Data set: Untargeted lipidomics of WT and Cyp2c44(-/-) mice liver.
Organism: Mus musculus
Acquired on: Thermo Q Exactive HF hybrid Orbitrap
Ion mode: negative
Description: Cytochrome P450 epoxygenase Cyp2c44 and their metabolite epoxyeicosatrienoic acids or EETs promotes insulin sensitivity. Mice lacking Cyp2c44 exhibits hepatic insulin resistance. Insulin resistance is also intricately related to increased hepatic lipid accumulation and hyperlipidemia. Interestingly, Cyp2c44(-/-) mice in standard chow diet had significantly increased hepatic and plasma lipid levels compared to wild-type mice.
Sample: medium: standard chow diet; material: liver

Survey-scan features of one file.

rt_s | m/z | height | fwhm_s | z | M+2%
18 | 473.2827 | 3.2e5 | 19 | - | -
18 | 230.1630 | 1.8e5 | 19 | - | -
18 | 250.1585 | 1.2e5 | 18 | - | -
19 | 417.3379 | 1.4e5 | 18 | - | -
20 | 403.2343 | 1.4e5 | 19 | - | -
23 | 233.1548 | 1.0e6 | 19 | - | -
23 | 235.1705 | 7.5e5 | 19 | 1 | -
23 | 227.2018 | 7.2e5 | 18 | - | -
23 | 219.1028 | 6.7e5 | 19 | - | -
23 | 207.1392 | 6.4e5 | 21 | - | -
23 | 241.2174 | 6.4e5 | 18 | 1 | -
23 | 314.2474 | 4.7e5 | 18 | - | -
23 | 219.1756 | 4.3e5 | 18 | 1 | -
23 | 259.1185 | 3.6e5 | 19 | - | -
23 | 302.2422 | 3.6e5 | 20 | - | -
23 | 298.2474 | 2.8e5 | 20 | - | -
23 | 317.1610 | 2.7e5 | 20 | - | -
23 | 231.1754 | 2.6e5 | 18 | - | -
23 | 267.2330 | 2.5e5 | 18 | - | -
23 | 205.1599 | 2.4e5 | 18 | - | -
23 | 303.1456 | 2.3e5 | 20 | - | -
23 | 463.3434 | 2.2e5 | 18 | 1 | -
23 | 301.1664 | 2.1e5 | 19 | - | -
23 | 328.2581 | 2.1e5 | 20 | - | -
23 | 299.1869 | 2.0e5 | 19 | - | -
23 | 330.2418 | 1.9e5 | 18 | - | -
23 | 373.1873 | 1.9e5 | 20 | - | -
23 | 309.2805 | 1.8e5 | 19 | - | -
23 | 247.1705 | 1.8e5 | 19 | - | -
23 | 337.1664 | 1.8e5 | 18 | - | -
23 | 482.3570 | 1.6e5 | 18 | - | -
23 | 223.0613 | 1.6e5 | 18 | - | -
23 | 341.1610 | 1.5e5 | 19 | - | -
23 | 339.2908 | 1.5e5 | 20 | - | -
23 | 289.1812 | 1.4e5 | 18 | - | -
23 | 277.1301 | 1.4e5 | 19 | - | -
23 | 247.0825 | 1.3e5 | 19 | - | -
23 | 255.2205 | 1.3e5 | 18 | - | -
23 | 287.1653 | 1.3e5 | 18 | - | -
23 | 357.1560 | 1.2e5 | 20 | - | -
